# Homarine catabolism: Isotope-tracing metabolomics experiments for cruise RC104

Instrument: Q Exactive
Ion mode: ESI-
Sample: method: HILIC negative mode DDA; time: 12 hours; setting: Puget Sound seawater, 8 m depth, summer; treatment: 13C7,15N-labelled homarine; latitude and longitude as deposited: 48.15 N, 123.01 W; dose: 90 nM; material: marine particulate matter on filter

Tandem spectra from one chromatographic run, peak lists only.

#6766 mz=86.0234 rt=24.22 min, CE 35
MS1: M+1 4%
86.024:100 84.033:1 68.013:3 59.013:2 58.029:3 58.005:1 57.992:4

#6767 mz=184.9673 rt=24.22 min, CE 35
158.035:100 140.977:54 134.893:33 122.966:37 91.029:37 90.970:43 65.013:39 53.046:31

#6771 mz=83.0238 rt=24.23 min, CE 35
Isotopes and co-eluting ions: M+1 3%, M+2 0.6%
83.024:100 68.000:3 65.997:1 65.013:5

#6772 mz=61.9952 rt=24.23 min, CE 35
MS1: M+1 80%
61.995:100 61.987:94 60.992:2

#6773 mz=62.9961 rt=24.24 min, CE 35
62.996:100 60.992:1

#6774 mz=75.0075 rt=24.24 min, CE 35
75.008:100 72.992:6 59.966:1 57.992:4

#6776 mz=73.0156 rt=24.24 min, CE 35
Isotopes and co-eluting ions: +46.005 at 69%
73.016:100 68.057:2 60.065:2 57.992:8 56.216:2

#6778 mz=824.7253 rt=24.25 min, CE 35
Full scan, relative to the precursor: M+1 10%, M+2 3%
824.726:84 718.762:11 695.551:2 665.785:2 612.797:35 506.833:24 400.868:100 312.914:5 294.904:10 271.916:2 206.949:3 188.939:7 133.023:2 112.892:2 79.955:2

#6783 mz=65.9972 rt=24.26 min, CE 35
66.008:100 65.997:100

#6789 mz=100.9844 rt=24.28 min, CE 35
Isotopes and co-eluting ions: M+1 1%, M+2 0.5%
84.462:5 80.480:6 76.481:6 71.593:5 70.535:7 66.081:4 60.992:36 60.265:4 56.995:100 50.459:5

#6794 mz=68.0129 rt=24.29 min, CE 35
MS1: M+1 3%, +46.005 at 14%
68.013:100 65.997:3 50.002:37

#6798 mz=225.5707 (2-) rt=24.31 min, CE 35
199.062:11 198.078:2 172.051:7 171.067:3 158.035:2 156.012:100 141.001:42 130.040:3 106.040:2 96.008:3 93.033:3 92.049:6 91.029:2 90.990:2 65.997:3 65.013:4 63.961:2 57.033:59

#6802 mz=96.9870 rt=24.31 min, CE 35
80.916:4 78.966:3 56.995:100

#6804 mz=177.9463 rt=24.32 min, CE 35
177.947:2 160.051:3 151.050:8 148.051:3 137.035:4 136.051:3 133.040:2 125.035:2 121.040:4 119.024:3 109.040:4 107.024:4 71.982:100 68.013:3 65.997:5 65.013:2

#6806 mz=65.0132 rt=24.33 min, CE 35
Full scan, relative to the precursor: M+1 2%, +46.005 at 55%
65.013:100 64.005:4

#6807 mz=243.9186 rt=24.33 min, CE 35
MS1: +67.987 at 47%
243.919:6 217.073:2 206.949:57 188.939:100 162.959:7 59.984:2 57.992:2 56.995:25

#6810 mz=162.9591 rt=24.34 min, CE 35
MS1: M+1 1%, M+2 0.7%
162.959:17 140.977:42 122.966:67 96.987:3 56.995:100

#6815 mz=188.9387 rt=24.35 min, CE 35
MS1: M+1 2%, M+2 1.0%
188.939:100 162.959:7 59.984:12 56.995:83

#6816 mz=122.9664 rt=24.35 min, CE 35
122.966:9 104.039:3 81.045:8 66.008:3 65.013:6 59.984:27 56.995:100

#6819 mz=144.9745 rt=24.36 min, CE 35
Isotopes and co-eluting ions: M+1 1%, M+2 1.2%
118.040:20 100.985:6 81.113:6 65.013:4 60.992:9 56.995:100

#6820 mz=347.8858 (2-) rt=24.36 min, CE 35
506.832:12 400.868:84 356.905:5 347.886:18 312.914:36 294.904:71 216.565:4 206.949:37 188.939:100 162.959:6 59.984:3 56.995:12

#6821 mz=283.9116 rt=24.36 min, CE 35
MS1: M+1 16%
283.911:3 272.922:20 250.940:6 243.919:15 228.932:43 206.950:43 188.939:100 162.959:5 140.965:3 56.995:5

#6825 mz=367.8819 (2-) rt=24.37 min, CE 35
718.761:3 506.832:14 401.873:2 400.868:100 367.882:7 356.904:4 347.886:38 334.897:41 312.915:40 294.904:68 228.932:12 214.669:6 206.950:36 188.939:85 162.959:5 122.967:2 56.995:5

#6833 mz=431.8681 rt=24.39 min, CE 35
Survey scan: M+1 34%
400.868:100 312.914:20 294.904:21 288.890:4 246.275:3 206.949:13 188.939:33 163.031:3 153.915:4 129.923:3 56.994:5

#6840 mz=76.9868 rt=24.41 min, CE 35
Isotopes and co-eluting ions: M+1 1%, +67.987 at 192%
76.987:6 59.984:100

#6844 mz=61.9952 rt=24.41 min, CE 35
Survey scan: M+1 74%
61.995:100 61.987:96 60.992:1

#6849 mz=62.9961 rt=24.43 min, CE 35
62.996:100

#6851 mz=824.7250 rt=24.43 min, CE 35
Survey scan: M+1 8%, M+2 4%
824.726:93 813.456:2 718.760:16 612.797:35 586.689:2 543.060:2 506.833:25 400.868:100 312.914:4 294.904:6 277.104:2 233.999:2 206.950:4 188.939:13 178.781:3 177.986:2 166.821:3 162.959:3 80.917:2

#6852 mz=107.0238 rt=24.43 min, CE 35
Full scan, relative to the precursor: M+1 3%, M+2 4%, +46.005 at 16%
107.024:20 65.997:40 65.013:100 64.018:2 64.006:9

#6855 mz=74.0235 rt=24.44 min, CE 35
74.024:100 59.984:10 59.013:4 57.992:95

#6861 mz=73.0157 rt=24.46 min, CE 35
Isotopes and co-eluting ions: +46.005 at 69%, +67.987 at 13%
73.016:100 67.764:4 67.020:3 65.025:3 65.010:4 64.957:3 61.628:3 60.010:3 57.992:8

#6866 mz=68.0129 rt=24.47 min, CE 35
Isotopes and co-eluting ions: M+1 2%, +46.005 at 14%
68.013:100 65.997:3 50.002:40

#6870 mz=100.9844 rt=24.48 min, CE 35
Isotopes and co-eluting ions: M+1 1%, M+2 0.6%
79.047:5 60.992:42 59.029:5 56.995:100

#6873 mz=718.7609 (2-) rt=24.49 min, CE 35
930.691:2 824.726:3 718.762:100 665.780:10 612.797:46 559.815:4 506.832:23 400.868:44 312.915:2 294.904:4 206.950:2 188.939:4

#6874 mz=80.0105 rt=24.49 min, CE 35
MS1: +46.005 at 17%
50.002:100

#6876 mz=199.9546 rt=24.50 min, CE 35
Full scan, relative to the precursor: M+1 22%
173.082:4 173.046:21 173.035:4 159.030:4 158.035:6 157.051:4 146.035:10 145.051:3 132.056:3 131.035:2 130.040:5 120.971:5 120.019:3 119.024:4 118.040:3 106.040:2 105.045:3 95.024:2 94.992:13 93.990:100 91.029:5 90.990:2 80.916:17 68.013:3 66.008:2 65.997:4 65.013:11

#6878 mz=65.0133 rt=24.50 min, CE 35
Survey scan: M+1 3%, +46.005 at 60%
65.013:100 64.005:4

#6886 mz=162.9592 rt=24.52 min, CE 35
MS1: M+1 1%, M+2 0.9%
162.959:15 140.977:43 122.966:65 96.987:3 56.995:100

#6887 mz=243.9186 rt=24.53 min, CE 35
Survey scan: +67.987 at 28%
243.919:8 206.949:54 188.939:100 162.959:7 59.984:2 56.995:23

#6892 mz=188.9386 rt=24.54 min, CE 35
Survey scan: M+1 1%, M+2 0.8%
188.939:100 162.959:10 59.984:16 56.995:96
